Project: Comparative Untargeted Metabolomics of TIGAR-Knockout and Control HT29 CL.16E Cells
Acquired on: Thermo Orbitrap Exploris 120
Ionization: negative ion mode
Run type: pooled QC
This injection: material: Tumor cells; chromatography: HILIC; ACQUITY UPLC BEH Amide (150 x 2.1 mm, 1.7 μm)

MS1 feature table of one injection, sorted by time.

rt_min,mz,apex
5.14,282.0384,2.0e6
5.14,303.5361,1.5e6
5.15,636.0438,6.0e5
5.15,563.0686,4.6e6
5.15,202.0788,4.1e6
5.15,645.0342,6.3e5
5.15,402.9944,5.2e5
5.16,111.0200,6.7e6
5.16,323.0286,2.1e6
5.16,705.9998,1.2e6
5.16,202.0722,8.8e5
5.16,617.0588,5.1e5
5.16,162.9579,6.8e6
5.16,164.9550,2.5e6
5.16,151.5198,1.4e6
5.16,203.0866,1.2e6
5.16,212.0751,1.0e6
5.17,96.9601,2.6e6
5.17,644.0303,2.2e6
5.17,281.5502,1.3e6
5.17,565.1101,9.9e5
5.17,137.9406,9.2e5
5.17,317.0991,7.7e5
5.18,174.9374,1.4e6
5.18,267.0293,5.3e5
5.18,402.0278,1.6e6
5.18,306.0484,7.0e5
5.18,650.0386,5.6e5
5.19,96.9601,4.7e6
5.19,135.9451,2.2e6
5.19,306.0402,2.1e6
5.19,496.0737,9.3e5
5.19,252.9148,7.0e5
5.19,291.0835,6.3e5
5.19,226.9962,6.2e5
5.19,240.8708,5.8e5
5.19,195.9059,5.7e5
5.19,565.0916,5.0e5
5.19,561.1081,3.7e6
5.19,203.0673,8.7e5
5.20,326.0665,1.0e6
5.20,272.8832,6.2e5
5.20,115.0037,2.2e6
5.20,74.0247,1.6e6
5.20,116.9286,1.1e6
5.20,164.0387,1.0e6
5.20,196.9943,8.7e5
5.20,225.0517,6.3e5
5.21,564.1076,5.6e6
5.21,118.0510,4.3e6
5.21,194.9058,3.3e6
5.21,154.9474,1.7e6
5.21,286.0504,1.2e6
5.21,333.0594,8.2e5
5.21,406.0921,7.7e5
5.21,272.0542,7.0e5
5.21,195.0510,5.8e5
5.21,88.9880,2.2e6
5.21,172.9579,1.4e6
5.22,183.9675,1.6e6
5.22,134.0472,1.3e6
5.22,508.1178,1.2e6
5.22,346.0552,2.9e6
5.22,132.0302,2.3e6
5.22,281.0582,2.1e6
5.22,552.1076,2.0e6
5.22,224.0677,1.7e6
5.22,197.0932,6.6e5
5.23,585.1057,1.7e6
5.23,302.0453,1.2e6
5.23,336.0509,7.8e5
5.23,562.0920,7.7e5
5.23,586.0595,1.2e6
5.23,160.0615,9.0e5
5.23,535.0373,2.2e6
5.23,274.1045,1.2e6
5.23,231.9684,7.6e5
5.23,229.0830,7.2e5
5.23,256.0398,5.1e5
5.24,303.0835,6.9e6
5.24,88.9880,5.0e6
5.24,394.0558,9.0e5
5.24,296.0559,5.2e5
5.24,153.9911,1.6e6
5.25,272.0889,3.9e6
5.25,628.0563,1.0e6
5.25,607.0774,9.4e5
5.25,352.0450,9.0e5
5.25,198.0173,8.7e5
5.25,259.0225,6.6e5
5.25,191.0197,5.1e5
5.25,474.0587,5.8e6
5.25,88.9880,4.1e6
5.25,78.9590,4.0e6
5.25,246.9681,3.0e6
5.25,174.9469,2.5e6
5.25,228.9575,2.4e6
5.25,324.9455,2.2e6
5.25,309.0399,1.1e6
5.25,588.1052,1.0e6
5.25,473.0811,5.1e5
5.26,338.9882,3.7e6
5.26,398.9551,2.1e6
5.26,268.9161,1.8e6
5.26,603.0747,1.3e6
5.26,380.9445,1.3e6
5.26,253.0136,1.1e6
5.26,312.8556,5.7e5
5.26,297.0035,1.5e6
5.26,283.0599,1.2e6
5.26,260.0412,1.0e6
5.26,341.0038,6.5e5
5.26,353.0290,6.5e5
5.26,268.0133,5.5e5
5.26,346.8927,5.4e5
5.26,401.0504,5.2e5
5.27,98.9559,3.6e6
5.27,338.0488,1.0e6
5.27,156.9267,8.5e5
5.27,266.9582,3.5e6
5.27,661.0910,1.2e6
5.27,308.9144,7.1e5
5.28,282.5580,5.0e6
5.28,171.0064,3.7e6
5.28,88.0404,2.8e6
5.28,326.9250,1.9e6
5.28,98.9643,1.0e6
5.28,258.0385,3.1e6
5.28,227.0674,1.5e6
5.28,268.9739,7.2e5
5.28,283.5559,5.0e5
5.28,419.0544,4.4e6
5.28,388.0550,4.4e6
5.28,621.0852,2.1e6
5.28,196.9232,1.8e6
5.29,711.1074,3.4e6
5.29,322.0445,1.7e6
5.29,290.0882,9.7e5
5.29,330.8922,8.2e5
5.29,635.1221,5.5e5
5.29,387.0346,5.7e6
5.29,271.0572,3.3e6
5.29,289.0678,1.9e6
5.29,253.9143,9.6e5
5.29,189.0517,8.1e5
5.29,733.0895,5.7e5
5.30,212.9806,1.7e6
5.30,254.9112,8.9e5
5.30,156.9268,1.6e6
5.30,97.9595,1.4e6
5.30,118.9421,8.6e5
5.31,98.9560,6.6e6
5.31,98.9643,1.3e6
5.31,176.9334,8.6e5
5.31,195.9269,6.0e5
5.31,176.9169,5.9e5
5.31,664.0907,5.2e6
5.31,216.9094,3.4e6
5.31,236.8837,1.2e6
5.31,762.0579,7.0e5
5.31,336.8589,5.6e5
5.31,259.8395,5.0e5
5.32,98.9559,6.6e6
5.32,175.9370,1.3e6
5.33,451.0444,3.7e6
5.33,663.0862,9.3e5
5.33,460.0947,5.3e5
5.33,162.9581,6.5e6
5.33,475.0808,3.3e6
5.33,326.9794,3.1e6
5.33,98.9644,9.7e5
5.33,409.0654,8.3e5
5.33,433.0951,6.2e5
5.33,684.9970,6.1e5
5.33,311.0287,5.6e5
5.33,420.9956,1.7e6
5.33,85.0295,1.1e6
5.33,663.0156,6.8e5
5.33,129.0194,6.4e5
5.33,432.9932,5.7e5
5.33,399.0952,5.3e5
5.34,470.9782,2.9e6
5.34,323.0286,2.5e6
5.34,488.9887,1.5e6
5.34,136.9645,9.7e5
5.34,134.0472,7.9e5
5.34,175.0248,5.8e5
5.34,259.0130,5.7e5
5.34,162.9579,6.5e6
5.34,202.0788,2.8e6
5.34,111.0200,1.7e6
5.34,667.1286,1.2e6
5.34,603.0042,8.3e5
5.35,879.0990,5.5e6
5.35,587.0297,3.2e6
5.35,453.0202,1.7e6
5.35,522.0419,1.1e6
5.35,203.0866,1.1e6
5.35,643.0251,9.2e5
5.35,337.0350,8.9e5
5.35,119.0170,6.4e6
5.35,691.1650,2.2e6
5.35,135.9451,1.7e6
5.35,901.0810,8.2e5
5.35,490.9465,7.2e5
5.35,143.0462,5.8e5
5.36,687.0624,3.8e6
5.36,453.0313,2.7e6
5.36,335.0263,2.4e6
5.36,138.9801,1.6e6
5.36,543.0632,1.4e6
5.36,535.0372,6.2e5
5.36,75.0087,5.5e5
5.36,166.9751,5.0e5
5.36,483.0421,5.0e6
5.36,412.9690,4.5e6
5.36,512.9983,1.3e6
5.36,649.0779,9.9e5
5.36,880.1745,9.5e5
5.36,314.0416,9.4e5
5.36,485.0578,8.4e5
5.36,259.0572,8.0e5
5.36,618.1122,7.8e5
5.36,637.0798,7.8e5
5.36,635.1391,7.2e5
5.36,373.0105,5.4e5
5.37,609.0815,4.5e6
5.37,138.9802,1.9e6
5.37,306.0402,1.9e6
5.37,194.9058,1.7e6
5.37,543.0090,1.3e6
5.37,468.9987,1.2e6
5.37,216.9575,8.3e5
5.37,168.9908,6.6e6
5.37,88.9880,1.9e6
5.37,174.9468,5.6e5
5.37,562.0922,5.4e5
5.37,246.9681,2.6e6
5.37,229.0119,1.9e6
5.37,228.9575,1.8e6
5.37,302.0453,1.3e6
5.37,150.9802,8.9e5
5.37,324.9455,8.4e5
5.38,119.0170,6.3e6
5.38,112.9611,2.0e6
5.38,524.0800,2.4e6
5.38,343.0906,1.7e6
5.38,135.9451,1.1e6
5.38,776.0836,6.8e5
5.38,735.1157,5.2e5
5.39,130.0510,6.3e6
5.39,300.0491,2.8e6
5.39,88.9880,1.6e6
5.39,113.0357,3.4e6
5.39,320.0559,2.0e6
5.39,114.0197,1.5e6
5.39,777.1590,9.7e5
5.40,101.0244,6.8e5
5.40,284.0977,6.0e5
5.41,164.9550,1.9e6
5.41,283.1136,1.5e6
5.41,162.9579,5.9e6
5.41,133.0143,4.6e6
5.41,89.0437,2.5e6
5.41,603.2370,2.1e6
5.41,734.3065,1.3e6
5.41,261.1317,7.8e5
5.41,865.3758,7.0e5
5.42,341.0974,6.7e6
5.42,472.1672,4.2e6
5.42,683.2032,4.2e6
5.42,945.3419,1.6e6
5.42,363.0793,8.4e5
5.42,237.0075,6.3e5
5.42,814.2728,2.4e6
5.42,755.0745,1.4e6
5.42,377.0332,1.2e6
5.42,574.1158,9.8e5
5.42,494.1491,6.3e5
5.42,705.1860,5.6e5
5.42,894.2390,3.4e6
5.42,1025.3080,1.6e6
5.43,70.2337,9.6e5
5.43,934.2220,8.1e5
5.43,959.7734,6.8e5
5.43,250.0211,6.6e5
5.43,113.0356,2.0e6
5.43,104.0353,9.7e5
5.43,785.1520,8.4e5
5.44,974.2049,3.6e6
5.44,868.6876,8.0e5
5.44,80.9633,6.0e5
5.44,581.0865,5.4e6
5.44,120.9809,4.4e6
5.44,176.9359,4.2e6
5.44,501.0305,3.7e6
5.44,403.0534,1.9e6
5.44,70.2337,1.4e6
5.44,614.0895,1.1e6
5.44,158.9253,9.9e5
5.44,908.6706,8.4e5
5.44,422.0607,7.6e5
5.44,337.0349,6.7e5
5.44,308.0055,6.6e5
5.44,1014.1878,6.5e5
5.44,200.9472,6.5e5
5.44,271.9843,5.7e5
5.45,232.0105,2.5e6
5.45,443.0459,2.2e6
5.45,112.9611,1.8e6
5.45,654.0824,1.6e6
5.45,865.1177,1.2e6
5.45,135.9451,1.1e6
5.45,288.0059,1.1e6
5.45,311.9769,9.9e5
5.45,446.0702,8.0e5
5.45,198.9582,6.2e5
5.45,948.6533,5.9e5
5.45,74.0247,1.8e6
5.45,565.0975,1.8e6
5.45,776.1328,1.7e6
5.45,167.5217,8.0e5
5.45,259.0572,5.4e5
5.46,112.0517,6.1e6
5.46,176.5270,8.0e5
5.46,355.0586,7.7e5
5.46,481.0307,6.9e5
5.46,376.0426,8.5e5
5.46,80.9651,7.7e5
5.46,336.0508,7.5e5
5.47,162.9579,6.6e6
5.47,300.0490,4.0e6
5.47,378.0258,5.0e5
5.47,306.0402,1.9e6
5.47,236.0234,1.9e6
5.47,391.0210,1.8e6
5.47,636.1202,1.0e6
5.47,136.9645,9.1e5
5.47,309.0399,8.1e5
5.47,438.0205,5.6e5
5.48,119.0170,6.4e6
5.48,425.0840,2.6e6
5.48,154.9751,9.8e5
5.48,214.9419,5.9e5
5.48,246.9681,5.7e5
5.48,199.0012,5.5e5
5.48,133.0143,5.1e6
5.48,113.0357,2.7e6
5.48,338.0665,1.9e6
5.48,294.0150,6.6e5
5.48,732.0472,5.9e5
5.49,104.0353,5.1e6
5.49,152.9958,2.5e6
5.49,115.0037,2.1e6
5.49,640.1401,8.8e5
5.49,165.0193,5.9e5
5.49,515.1027,5.6e5
5.49,290.0453,5.5e5
5.49,528.1000,5.1e5
5.49,140.0118,3.7e6
5.49,313.9739,9.4e5
5.49,228.0642,8.1e5
5.49,304.0371,7.5e5
5.49,368.0834,6.8e5
5.49,172.9579,6.4e5
5.49,666.1426,6.2e5
5.49,195.0510,6.1e5
5.49,171.0064,5.3e5
5.50,162.9579,6.8e6
5.50,304.0609,3.6e6
5.50,290.0994,2.7e6
5.50,451.0861,2.5e6
5.50,859.2160,1.0e6
5.50,273.0381,8.7e5
5.50,519.1165,7.6e5
5.50,367.0784,6.6e5
5.50,145.0619,6.2e5
5.50,550.1838,5.6e5
5.50,236.0305,2.7e6
5.50,88.9880,1.4e6
5.50,211.0013,1.2e6
5.50,95.9802,1.1e6
5.50,215.0457,9.2e5
5.50,318.0944,8.5e5
5.51,119.0170,6.3e6
5.51,506.0234,1.3e6
5.51,243.0622,5.9e5
5.51,116.9285,5.1e5
5.51,194.9058,3.1e6
5.51,444.0674,1.1e6
5.51,562.0920,5.1e5
5.51,195.9059,5.0e5
5.51,608.0976,9.5e5
5.51,191.0197,7.4e5
5.51,556.1648,5.9e5
5.51,580.1025,5.3e5
5.51,339.1993,5.1e5
5.52,609.0816,5.9e6
5.52,229.0119,3.5e6
5.52,312.0256,1.5e6
